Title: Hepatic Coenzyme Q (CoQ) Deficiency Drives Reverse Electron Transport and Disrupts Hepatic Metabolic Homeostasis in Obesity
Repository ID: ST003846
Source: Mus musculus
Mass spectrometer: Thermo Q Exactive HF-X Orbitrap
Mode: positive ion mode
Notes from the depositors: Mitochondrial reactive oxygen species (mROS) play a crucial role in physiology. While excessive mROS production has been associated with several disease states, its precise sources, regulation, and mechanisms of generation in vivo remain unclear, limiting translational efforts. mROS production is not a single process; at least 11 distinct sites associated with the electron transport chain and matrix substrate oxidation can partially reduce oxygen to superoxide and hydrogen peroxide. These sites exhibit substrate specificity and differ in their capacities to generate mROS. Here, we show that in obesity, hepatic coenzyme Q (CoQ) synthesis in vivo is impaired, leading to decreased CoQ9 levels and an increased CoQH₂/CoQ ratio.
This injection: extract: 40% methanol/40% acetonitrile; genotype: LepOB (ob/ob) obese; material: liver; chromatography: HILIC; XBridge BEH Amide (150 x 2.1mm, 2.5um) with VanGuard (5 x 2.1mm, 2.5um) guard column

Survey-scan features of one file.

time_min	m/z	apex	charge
9.25	326.935	1.4e4	-
9.25	399.347	1.4e4	-
9.27	489.115	1.3e5	-
9.27	168.946	6.1e4	-
9.27	144.928	4.3e4	-
9.27	274.910	2.2e4	-
9.30	371.036	8.2e4	-
9.32	334.137	2.5e4	-
9.32	302.144	2.0e4	-
9.34	422.036	1.6e5	-
9.34	611.027	1.3e5	1
9.34	447.068	1.0e5	-
9.34	263.038	8.9e4	-
9.34	633.008	7.6e4	-
9.34	324.059	7.5e4	-
9.34	289.071	4.5e4	-
9.34	426.992	4.5e4	-
9.34	360.129	2.8e4	-
9.34	186.053	2.5e4	-
9.34	254.975	2.2e4	-
9.34	112.051	2.2e4	-
9.34	359.026	2.0e4	-
9.34	277.072	2.0e4	-
9.34	162.907	1.5e4	-
9.37	386.124	5.9e4	-
9.37	316.979	2.7e4	-
9.37	479.150	2.0e4	-
9.37	184.889	1.6e4	-
9.39	265.116	5.9e4	-
9.39	284.053	4.3e4	-
9.39	409.154	2.9e4	-
9.39	297.022	2.0e4	-
9.39	414.270	1.4e4	-
9.42	527.159	8.5e4	1
9.42	156.042	5.2e4	-
9.42	261.076	4.2e4	-
9.42	522.203	4.1e4	-
9.42	210.074	2.2e4	-
9.44	229.050	5.4e4	-
9.44	381.298	4.1e4	-
9.44	112.087	4.0e4	-
9.44	278.106	1.7e4	-
9.44	346.233	1.5e4	-
9.44	229.236	1.5e4	-
9.44	206.067	1.4e4	-
9.44	164.007	1.4e4	-
9.46	177.958	6.4e4	-
9.46	218.984	5.2e4	-
9.46	129.052	4.0e4	-
9.46	240.916	3.5e4	-
9.46	237.979	2.8e4	-
9.46	300.892	2.5e4	-
9.46	322.874	2.3e4	-
9.46	238.898	1.7e4	-
9.46	153.101	1.6e4	-
9.46	213.153	1.5e4	-
9.49	262.907	9.0e4	-
9.49	220.926	4.3e4	-
9.49	330.137	3.9e4	-
9.49	284.889	3.3e4	-
9.49	195.968	2.7e4	-
9.49	198.906	2.2e4	-
9.49	240.925	2.1e4	-
9.49	256.890	2.0e4	-
9.49	176.924	2.0e4	-
9.49	217.950	2.0e4	-
9.49	382.866	1.8e4	-
9.49	324.928	1.6e4	-
9.49	236.945	1.4e4	-
9.49	300.937	1.4e4	-
9.51	109.029	1.0e5	-
9.51	186.912	6.8e4	-
9.51	243.027	6.5e4	-
9.51	242.907	2.7e4	-
9.51	275.935	1.5e4	-
9.53	283.019	6.3e4	-
9.53	218.934	3.3e4	-
9.53	305.001	2.8e4	-
9.53	124.938	2.0e4	-
9.53	306.871	1.9e4	-
9.58	164.009	1.6e5	-
9.58	185.990	9.3e4	-
9.58	207.972	4.4e4	-
9.58	120.966	3.9e4	-
9.58	346.041	3.2e4	-
9.58	305.949	2.8e4	-
9.58	221.000	2.2e4	-
9.58	157.084	2.1e4	-
9.58	283.967	2.1e4	-
9.60	324.059	1.6e5	-
9.60	112.051	6.4e4	-
9.60	272.172	1.9e4	-
9.60	247.965	1.7e4	-
9.63	351.099	1.5e4	-
9.65	194.058	8.8e4	-
9.65	226.905	2.6e4	-
9.65	251.056	1.7e4	-
9.67	152.100	1.0e5	-
9.67	413.266	5.2e4	-
9.67	255.157	1.7e4	-
9.67	185.081	1.4e4	-
9.70	152.057	7.1e4	-
9.70	386.047	5.8e4	-
9.70	408.029	2.6e4	-
9.70	189.053	1.6e4	-
9.70	266.897	1.4e4	-
9.72	156.077	1.5e5	-
9.72	335.064	2.1e4	-
9.75	313.030	1.5e5	-
9.75	335.011	6.1e4	-
9.75	140.995	5.4e4	-
9.75	291.048	3.8e4	-
9.75	139.039	3.2e4	-
9.75	538.198	3.0e4	-
9.75	269.115	2.9e4	-
9.75	255.027	2.6e4	-
9.75	316.188	2.2e4	-
9.75	191.011	2.0e4	-
9.75	225.110	1.5e4	-
9.75	115.089	1.5e4	-
9.77	243.027	9.5e4	-
9.77	261.037	7.4e4	-
9.77	283.019	5.6e4	-
9.77	136.074	4.3e4	-
9.77	261.110	2.5e4	-
9.80	251.070	6.9e4	-
9.80	302.103	1.6e4	-
9.82	479.151	8.0e4	-
9.82	214.048	5.1e4	-
9.82	231.066	4.1e4	-
9.82	185.098	1.6e4	-
9.82	340.081	1.6e4	-
9.82	219.109	1.5e4	-
9.82	114.114	1.3e4	-
9.84	271.040	7.2e4	-
9.84	450.158	4.0e4	-
9.84	230.086	3.4e4	-
9.84	240.079	3.0e4	-
9.84	362.086	2.9e4	-
9.84	297.022	2.4e4	-
9.84	272.039	2.2e4	-
9.84	315.087	2.2e4	-
9.87	330.098	3.8e4	-
9.87	657.124	2.0e4	-
9.87	232.170	1.6e4	-
9.87	241.156	1.4e4	-
9.89	450.019	1.5e5	-
9.89	519.091	1.2e5	1
9.89	261.048	9.4e4	-
9.89	263.038	8.6e4	-
9.89	718.038	8.2e4	1
9.89	678.066	6.9e4	1
9.89	162.993	6.3e4	-
9.89	146.948	4.7e4	-
9.89	223.045	3.8e4	-
9.89	259.061	3.6e4	-
9.89	145.045	3.3e4	-
9.89	282.048	2.6e4	-
9.89	244.992	2.0e4	-
9.89	144.962	1.6e4	-
9.89	332.113	1.5e4	-
9.89	183.149	1.4e4	-
9.91	307.083	1.4e5	2
9.91	145.014	1.0e5	-
9.91	635.142	8.8e4	1
9.91	233.994	5.8e4	-
9.91	472.001	4.9e4	-
9.91	265.887	4.6e4	-
9.91	147.013	4.3e4	-
9.91	240.001	3.7e4	-
9.91	740.019	3.5e4	-
9.91	192.967	3.4e4	-
9.91	164.991	3.1e4	-
9.91	528.199	3.0e4	-
9.91	240.998	2.9e4	-
9.91	235.992	2.9e4	-
9.91	359.026	2.8e4	-
9.91	103.975	2.7e4	-
9.91	712.020	2.5e4	-
9.91	408.180	2.2e4	-
9.91	258.110	2.2e4	-
9.91	162.969	2.1e4	-
9.91	292.127	2.1e4	-
9.91	169.127	2.1e4	-
9.91	734.002	1.7e4	-
9.91	742.017	1.5e4	-
9.91	147.045	1.5e4	-
9.93	430.162	1.1e5	-
9.93	670.079	6.6e4	-
9.93	147.013	4.7e4	-
9.93	714.018	2.2e4	-
9.93	327.008	2.1e4	-
9.93	329.005	2.0e4	-
9.93	234.912	1.9e4	-
9.93	194.965	1.7e4	-
9.93	210.089	1.7e4	-
9.93	275.095	1.6e4	-
9.93	336.153	1.6e4	-
9.93	105.974	1.4e4	-
9.96	240.056	1.4e5	1
